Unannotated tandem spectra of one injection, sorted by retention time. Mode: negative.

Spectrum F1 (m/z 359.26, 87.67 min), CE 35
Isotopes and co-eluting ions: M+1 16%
Dominant (70-100%): 341.3621. Trace (0-10%): 343.3277.

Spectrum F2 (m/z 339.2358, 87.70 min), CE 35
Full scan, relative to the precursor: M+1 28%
Dominant (70-100%): 321.2869. Major (30-70%): 183.0896. Minor (10-30%): 323.3443. Trace (0-10%): 170.0640, 172.2199, 183.9388, 197.1327, 275.3198, 295.3691, 311.3332, 322.3434.

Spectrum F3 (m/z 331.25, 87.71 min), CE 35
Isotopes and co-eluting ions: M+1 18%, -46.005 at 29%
Dominant (70-100%): 313.2560. Trace (0-10%): 184.9223, 197.1164, 251.2094, 253.1913, 269.9174, 285.1016, 287.3214, 295.1047, 315.7286.

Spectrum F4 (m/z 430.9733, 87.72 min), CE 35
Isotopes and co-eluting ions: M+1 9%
Dominant (70-100%): 169.0115, 413.2637. Major (30-70%): 280.9873, 414.2570. Minor (10-30%): 170.0179, 231.0344, 282.0261, 313.0167, 338.9704, 361.2583, 371.2398, 372.3652, 385.1119, 388.3737.

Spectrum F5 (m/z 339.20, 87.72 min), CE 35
Dominant (70-100%): 321.2737. Major (30-70%): 183.0425. Minor (10-30%): 323.2171. Trace (0-10%): 170.0344, 184.0302, 197.0441, 209.1248, 281.1257, 295.1114, 322.0262.

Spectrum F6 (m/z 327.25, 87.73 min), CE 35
Dominant (70-100%): 309.3596. Minor (10-30%): 265.3198. Trace (0-10%): 185.0619, 233.2619, 243.2546, 255.2351, 267.2407, 281.2402, 283.2245, 299.0986, 310.3499.

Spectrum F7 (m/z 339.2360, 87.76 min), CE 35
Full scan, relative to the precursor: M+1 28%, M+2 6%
Dominant (70-100%): 321.2744. Major (30-70%): 182.9725. Minor (10-30%): 323.3528. Trace (0-10%): 170.1245, 184.0955, 197.0177, 198.1673, 212.0192, 239.0354, 275.3048, 292.2050, 295.2339, 303.3277, 311.3405.

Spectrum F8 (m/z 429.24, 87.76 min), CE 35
Dominant (70-100%): 339.2323. Major (30-70%): 343.3010, 371.4021, 385.1350, 393.2634, 399.2473, 411.3299. Minor (10-30%): 325.3256, 345.0822, 383.3864, 387.1717, 392.1969, 395.8517, 413.1095.

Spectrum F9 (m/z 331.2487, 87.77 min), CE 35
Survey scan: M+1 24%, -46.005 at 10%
Dominant (70-100%): 313.2324. Minor (10-30%): 285.0456. Trace (0-10%): 196.9413, 225.2469, 227.2825, 243.1526, 253.1304, 267.9532, 282.9773, 287.2124, 295.2529, 300.9492, 309.3466, 314.0731.

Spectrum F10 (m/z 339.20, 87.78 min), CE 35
Dominant (70-100%): 321.2233. Major (30-70%): 183.0063. Minor (10-30%): 295.2635, 323.3438. Trace (0-10%): 169.8957, 184.1277, 281.2918, 321.9540.

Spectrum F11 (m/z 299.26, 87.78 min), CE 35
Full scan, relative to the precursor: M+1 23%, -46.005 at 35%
Dominant (70-100%): 255.2491, 281.3266. Major (30-70%): 283.1288. Minor (10-30%): 219.1920, 237.2372, 261.8004, 263.1320. Trace (0-10%): 211.1330, 224.9431, 238.1909, 239.2609, 267.0385, 271.2571, 284.0783.

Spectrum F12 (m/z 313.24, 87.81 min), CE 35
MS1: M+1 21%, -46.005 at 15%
Dominant (70-100%): 295.2457. Major (30-70%): 269.2682. Minor (10-30%): 197.2083, 199.0921, 253.1735, 267.2022. Trace (0-10%): 100.9020, 153.1217, 184.9535, 212.9777, 227.0681, 241.2121, 295.9187, 297.1048.

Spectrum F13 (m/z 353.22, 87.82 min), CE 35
Dominant (70-100%): 335.2917. Minor (10-30%): 337.3546. Trace (0-10%): 182.9826, 309.3768, 316.1073, 317.3069, 336.1865.

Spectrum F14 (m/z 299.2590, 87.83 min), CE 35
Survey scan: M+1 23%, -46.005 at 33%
Dominant (70-100%): 281.2592. Major (30-70%): 255.0900, 261.9502. Minor (10-30%): 139.1013, 199.1825, 237.1683, 239.2672, 256.1168, 263.0493, 263.9311. Trace (0-10%): 92.9637, 227.1453, 267.1165, 271.0452.

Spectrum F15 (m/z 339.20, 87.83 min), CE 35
Dominant (70-100%): 321.3058. Major (30-70%): 183.0197. Minor (10-30%): 323.3344. Trace (0-10%): 184.0028, 224.9408, 239.1051, 254.9768, 267.1294, 271.2717, 295.2861, 303.0272.

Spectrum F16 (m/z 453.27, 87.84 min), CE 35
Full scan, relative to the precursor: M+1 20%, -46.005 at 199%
Dominant (70-100%): 407.3189. Trace (0-10%): 200.9321, 373.2159, 399.3425, 417.1131, 435.0118, 436.0799.

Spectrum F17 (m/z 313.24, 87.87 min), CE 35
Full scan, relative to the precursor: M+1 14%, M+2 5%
Dominant (70-100%): 295.2344. Major (30-70%): 251.2697, 269.2868. Minor (10-30%): 199.1672, 213.1942, 267.1822. Trace (0-10%): 183.0989, 185.0048, 249.3035, 271.2700, 277.1213, 297.3546.

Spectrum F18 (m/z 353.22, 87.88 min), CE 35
Dominant (70-100%): 335.2647. Minor (10-30%): 259.2552, 337.2780. Trace (0-10%): 183.1230, 185.1285, 241.1481, 297.2421, 306.2245, 309.2277, 317.1359, 336.1998.

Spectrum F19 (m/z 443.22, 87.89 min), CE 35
Dominant (70-100%): 293.0635. Major (30-70%): 243.1896, 353.2673, 387.3570, 397.2930, 407.2729. Minor (10-30%): 230.8727, 289.2499, 294.1266, 324.1505, 335.2435, 343.1931, 383.3064, 424.9074.

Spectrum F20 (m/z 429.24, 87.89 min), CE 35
Dominant (70-100%): 339.2705, 411.1643. Major (30-70%): 341.3589, 385.0750. Minor (10-30%): 202.9364, 334.0699, 343.1209, 355.3792, 357.4385, 367.6637, 385.8676, 393.4104, 394.3147, 411.9467.

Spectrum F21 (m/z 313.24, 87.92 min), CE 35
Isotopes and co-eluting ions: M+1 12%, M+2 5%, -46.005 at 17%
Dominant (70-100%): 295.2345. Major (30-70%): 197.0882, 199.2238, 269.2257. Minor (10-30%): 253.2861, 267.2865. Trace (0-10%): 183.2255, 185.0027, 195.2460, 211.1676, 213.2488, 277.3223, 296.1217, 297.3452.

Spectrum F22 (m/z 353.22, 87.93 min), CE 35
Dominant (70-100%): 335.3195. Minor (10-30%): 259.2420, 337.3414. Trace (0-10%): 183.0049, 277.2640, 309.1437, 317.0590.

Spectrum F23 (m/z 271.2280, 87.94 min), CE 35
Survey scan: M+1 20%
Dominant (70-100%): 253.2141. Major (30-70%): 225.2851, 227.1510. Minor (10-30%): 235.1781, 255.1362. Trace (0-10%): 92.9862, 108.8760, 111.0867, 127.1351, 169.1329, 209.1559, 211.1902, 213.1745, 251.2625.

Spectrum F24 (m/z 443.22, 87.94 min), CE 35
Dominant (70-100%): 293.1668. Major (30-70%): 353.3534, 363.3548, 387.4638, 424.9988. Minor (10-30%): 389.3673, 399.2969. Trace (0-10%): 243.0359, 279.2827, 337.2298, 379.4253, 381.4075, 397.3398, 398.1831.

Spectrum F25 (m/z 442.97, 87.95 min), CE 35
Dominant (70-100%): 293.0324. Major (30-70%): 363.4452, 387.3678, 424.2076. Minor (10-30%): 225.0457, 243.0483, 324.0438, 337.3773, 339.3734, 353.3071, 374.1545, 396.3709, 406.3105, 425.2674.

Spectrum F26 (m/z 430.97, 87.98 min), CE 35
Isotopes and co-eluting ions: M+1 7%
Dominant (70-100%): 169.0703. Major (30-70%): 281.0034, 384.3953, 412.3448, 413.2516. Minor (10-30%): 231.0893, 341.3568, 342.2456, 358.6620, 370.4004, 371.3456, 373.2794, 385.2515, 416.0719.

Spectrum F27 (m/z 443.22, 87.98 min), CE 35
Dominant (70-100%): 293.0730, 387.4667. Major (30-70%): 363.4358, 397.4876, 424.8128. Minor (10-30%): 324.1446, 337.2593, 353.0432, 374.0730, 405.0661, 425.5149, 428.2915. Trace (0-10%): 305.1649, 389.2249.

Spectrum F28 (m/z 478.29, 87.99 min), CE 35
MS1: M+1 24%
Dominant (70-100%): 441.8388, 459.9506. Major (30-70%): 195.9873, 213.9582, 392.4106, 393.1291, 410.2350, 421.2780, 432.0698, 433.0401, 434.3689, 435.5252, 458.9730, 462.3536.

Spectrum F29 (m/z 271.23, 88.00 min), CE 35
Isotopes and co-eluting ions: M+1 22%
Dominant (70-100%): 253.2276. Minor (10-30%): 213.2011, 234.8342, 255.1636. Trace (0-10%): 94.9621, 154.9822, 167.0664, 177.1467, 185.0442, 197.0840, 198.9949, 228.1369, 241.0112, 242.9897.

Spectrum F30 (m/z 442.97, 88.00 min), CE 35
Dominant (70-100%): 293.0159. Major (30-70%): 363.4064, 387.3327. Minor (10-30%): 243.0185, 324.0572, 337.2404, 353.4324, 359.2612, 373.9935, 389.3503, 407.3519, 424.3146, 425.3155, 428.1664.

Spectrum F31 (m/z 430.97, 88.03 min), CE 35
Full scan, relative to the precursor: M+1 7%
Dominant (70-100%): 281.0923, 413.2091. Major (30-70%): 169.0118, 342.2690, 386.3397. Minor (10-30%): 283.3276, 301.2850, 341.2758, 387.1964, 395.0857. Trace (0-10%): 257.2627, 311.0959, 358.2837, 371.3294.

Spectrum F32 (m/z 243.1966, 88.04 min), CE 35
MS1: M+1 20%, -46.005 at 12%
Dominant (70-100%): 197.2309, 225.1324. Major (30-70%): 183.1956, 199.0616, 225.8627. Minor (10-30%): 202.7647, 206.9762, 227.0516, 228.9264. Trace (0-10%): 71.0103, 115.8603, 125.0367, 126.8279, 195.1792.

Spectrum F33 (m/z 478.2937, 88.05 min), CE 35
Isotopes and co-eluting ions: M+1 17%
Dominant (70-100%): 442.2531. Major (30-70%): 267.1699, 432.3216, 440.2532, 459.7495. Minor (10-30%): 195.9432, 209.9420, 239.8843, 267.8409, 308.2979, 393.1961, 417.0940, 434.3338, 457.9995.

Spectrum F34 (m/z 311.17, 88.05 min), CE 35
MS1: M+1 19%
Dominant (70-100%): 183.0042. Major (30-70%): 293.3001. Minor (10-30%): 184.0643, 243.2983. Trace (0-10%): 197.1838, 198.0848, 225.1509, 226.9607, 239.1507, 247.3002, 254.1527, 267.3066, 281.3184, 283.2695.

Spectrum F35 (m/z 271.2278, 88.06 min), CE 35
Dominant (70-100%): 253.2327. Major (30-70%): 225.1791. Minor (10-30%): 227.2254, 255.1868. Trace (0-10%): 92.9980, 164.0067, 201.1384, 205.1377, 211.1517, 214.9522, 235.0820, 243.2747, 251.2443, 256.0023.

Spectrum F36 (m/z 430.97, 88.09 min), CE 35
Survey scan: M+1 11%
Dominant (70-100%): 281.0073, 412.2540. Major (30-70%): 169.0210, 370.1785, 386.9349, 413.3230. Minor (10-30%): 230.9988, 282.0198, 340.1945, 341.3087, 357.2663, 368.3362, 396.4034, 414.2638.

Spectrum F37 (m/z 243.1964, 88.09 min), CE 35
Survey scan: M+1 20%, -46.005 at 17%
Dominant (70-100%): 225.2707. Major (30-70%): 181.1779, 199.0047. Minor (10-30%): 183.1628, 187.1288, 198.0138, 202.9723, 206.9717, 225.8845, 227.1236, 228.9700. Trace (0-10%): 149.1046, 156.9316, 211.0393.

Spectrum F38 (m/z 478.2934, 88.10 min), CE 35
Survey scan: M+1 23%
Dominant (70-100%): 461.3064. Major (30-70%): 196.0805, 214.1541, 414.3483, 421.1978, 432.3152, 442.1404, 460.3373, 463.2515. Minor (10-30%): 165.0838, 224.0743, 440.6986, 447.2133, 459.5516.

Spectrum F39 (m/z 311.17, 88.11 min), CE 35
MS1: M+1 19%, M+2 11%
Dominant (70-100%): 182.9095. Major (30-70%): 249.2540, 293.2207. Minor (10-30%): 184.0560, 196.9891, 243.2352. Trace (0-10%): 198.1391, 224.9879, 239.2122, 247.2122, 267.2617, 275.2041, 282.3183, 283.2635.

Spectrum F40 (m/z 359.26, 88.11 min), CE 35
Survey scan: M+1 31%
Dominant (70-100%): 341.2725. Trace (0-10%): 343.3723.

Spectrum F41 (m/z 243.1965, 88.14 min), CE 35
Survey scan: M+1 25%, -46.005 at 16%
Dominant (70-100%): 197.2073, 225.0441. Major (30-70%): 199.2004, 225.8053, 227.1478. Minor (10-30%): 214.9868. Trace (0-10%): 87.0206, 115.0044, 129.1022, 140.9987, 149.0129, 159.0725, 164.8686, 206.9961.

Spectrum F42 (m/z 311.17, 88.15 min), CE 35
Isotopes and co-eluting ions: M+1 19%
Dominant (70-100%): 182.9455. Major (30-70%): 293.2284. Minor (10-30%): 184.0613, 267.1683. Trace (0-10%): 170.0376, 185.0522, 196.8743, 198.1603, 211.2486, 226.0284, 243.2892, 247.2511, 295.2337.

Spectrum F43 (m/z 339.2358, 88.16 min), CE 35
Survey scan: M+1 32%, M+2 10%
Dominant (70-100%): 321.2634. Major (30-70%): 183.0531, 323.3366. Trace (0-10%): 184.1313, 197.1342, 245.3094, 267.0602, 267.8860, 275.3275, 303.3307.

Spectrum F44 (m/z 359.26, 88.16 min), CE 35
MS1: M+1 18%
Dominant (70-100%): 341.3251. Trace (0-10%): 313.1896, 342.3192, 343.2251.

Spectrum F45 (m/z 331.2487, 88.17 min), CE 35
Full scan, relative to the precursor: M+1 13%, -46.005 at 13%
Dominant (70-100%): 313.3582. Trace (0-10%): 227.2117, 241.1340, 251.0448, 253.1992, 255.0390, 267.0695, 285.1514, 287.0946, 295.2419, 311.0842, 314.2369, 316.0445.

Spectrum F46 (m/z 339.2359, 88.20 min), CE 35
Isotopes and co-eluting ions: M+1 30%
Dominant (70-100%): 321.3966. Major (30-70%): 182.9375, 323.3528. Trace (0-10%): 170.0116, 184.0152, 197.1423, 265.2913, 271.1510, 275.2841, 277.2858, 308.9729, 320.7169.

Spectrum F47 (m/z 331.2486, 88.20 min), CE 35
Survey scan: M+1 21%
Dominant (70-100%): 313.1960. Minor (10-30%): 251.2612, 268.2542. Trace (0-10%): 217.2538, 219.1977, 237.0199, 259.0197, 269.2991, 272.9877, 275.0828, 285.1408, 286.9617.

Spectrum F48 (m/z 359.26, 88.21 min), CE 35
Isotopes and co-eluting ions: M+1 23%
Dominant (70-100%): 341.3065. Trace (0-10%): 342.3133, 343.3537.

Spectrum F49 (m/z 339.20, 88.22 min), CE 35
Dominant (70-100%): 321.2259. Major (30-70%): 182.9930, 323.2210. Minor (10-30%): 295.1603. Trace (0-10%): 169.9947, 184.0701, 197.1616, 211.1372, 251.1065, 262.2272, 271.2919, 277.1890, 279.0804, 293.2294.

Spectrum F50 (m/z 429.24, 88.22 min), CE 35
Dominant (70-100%): 411.2304. Major (30-70%): 325.3967, 339.2084, 341.4171. Minor (10-30%): 343.2481, 355.6850, 357.2824, 369.4405, 384.1239, 385.3523, 386.0475, 412.0823, 413.3336, 414.4113.

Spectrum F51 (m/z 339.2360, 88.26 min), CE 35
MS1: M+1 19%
Dominant (70-100%): 182.9803, 321.2171. Major (30-70%): 323.3524. Minor (10-30%): 183.9884. Trace (0-10%): 192.9943, 239.0317, 253.1713, 266.7131, 277.3342, 284.9193, 295.2665, 297.8402, 322.1416, 325.1275.

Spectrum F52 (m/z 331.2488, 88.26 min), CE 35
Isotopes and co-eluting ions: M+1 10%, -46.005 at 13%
Dominant (70-100%): 313.3013. Minor (10-30%): 251.2542, 287.0280. Trace (0-10%): 128.9637, 199.1524, 235.2109, 253.2017, 255.1598, 261.1653, 269.2477, 271.0809, 288.0944, 297.2108, 315.2668.

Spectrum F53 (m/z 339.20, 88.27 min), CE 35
Dominant (70-100%): 321.2778. Major (30-70%): 183.0297, 323.2745. Trace (0-10%): 169.9139, 184.0970, 196.9499, 225.1196, 271.2881, 277.2553, 295.1379, 295.8387, 297.3693.

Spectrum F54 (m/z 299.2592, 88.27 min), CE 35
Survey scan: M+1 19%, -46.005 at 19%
Dominant (70-100%): 281.2845. Major (30-70%): 255.1138. Minor (10-30%): 169.1276, 253.3146, 254.2208, 261.9537, 263.0581, 263.8344, 283.1551. Trace (0-10%): 115.0528, 185.0534, 214.8950, 271.0163, 282.0990.

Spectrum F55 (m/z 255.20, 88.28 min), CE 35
Dominant (70-100%): 211.2236, 237.1877. Minor (10-30%): 183.2249. Trace (0-10%): 158.0397, 193.0909, 195.0478, 197.1991, 209.1256, 212.2002, 213.0458, 227.2366, 238.0660, 240.8859.

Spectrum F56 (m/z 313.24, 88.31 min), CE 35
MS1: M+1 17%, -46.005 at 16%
Dominant (70-100%): 295.1368. Major (30-70%): 253.2642, 269.2383. Minor (10-30%): 184.9864, 196.9831, 267.2461. Trace (0-10%): 95.0486, 132.9182, 199.1796, 213.1069, 235.2173, 269.9369, 277.2224, 297.2849.

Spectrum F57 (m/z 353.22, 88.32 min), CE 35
Dominant (70-100%): 335.2921. Minor (10-30%): 337.2995. Trace (0-10%): 182.9139, 259.2894, 277.3026, 291.0761, 317.2334, 335.9849.

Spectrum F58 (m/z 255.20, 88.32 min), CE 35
Dominant (70-100%): 211.2180. Major (30-70%): 237.1104. Trace (0-10%): 157.1463, 197.2399, 213.1768, 218.9704, 226.1873, 227.0286, 238.1378.

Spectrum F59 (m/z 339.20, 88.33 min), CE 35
Dominant (70-100%): 321.2299. Major (30-70%): 183.0575, 323.2635. Minor (10-30%): 295.3029. Trace (0-10%): 170.0925, 184.0481, 195.0730, 197.1586, 243.1908, 267.0012, 293.3172, 304.2785, 322.0602.

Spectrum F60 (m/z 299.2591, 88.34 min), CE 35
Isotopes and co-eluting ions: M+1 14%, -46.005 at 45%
Dominant (70-100%): 281.2599. Major (30-70%): 283.2618. Minor (10-30%): 93.0089, 127.1043, 207.1350, 227.1928, 229.2338, 231.1101, 237.1655, 239.1059, 254.3022, 261.9511, 282.3393. Trace (0-10%): 285.0035.

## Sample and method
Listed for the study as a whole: food metagenome, blank sample
Mass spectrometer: LTQ-FT (Thermo Fisher Scientific)
Sample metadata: food: Yogurt; organism: food metagenome
Data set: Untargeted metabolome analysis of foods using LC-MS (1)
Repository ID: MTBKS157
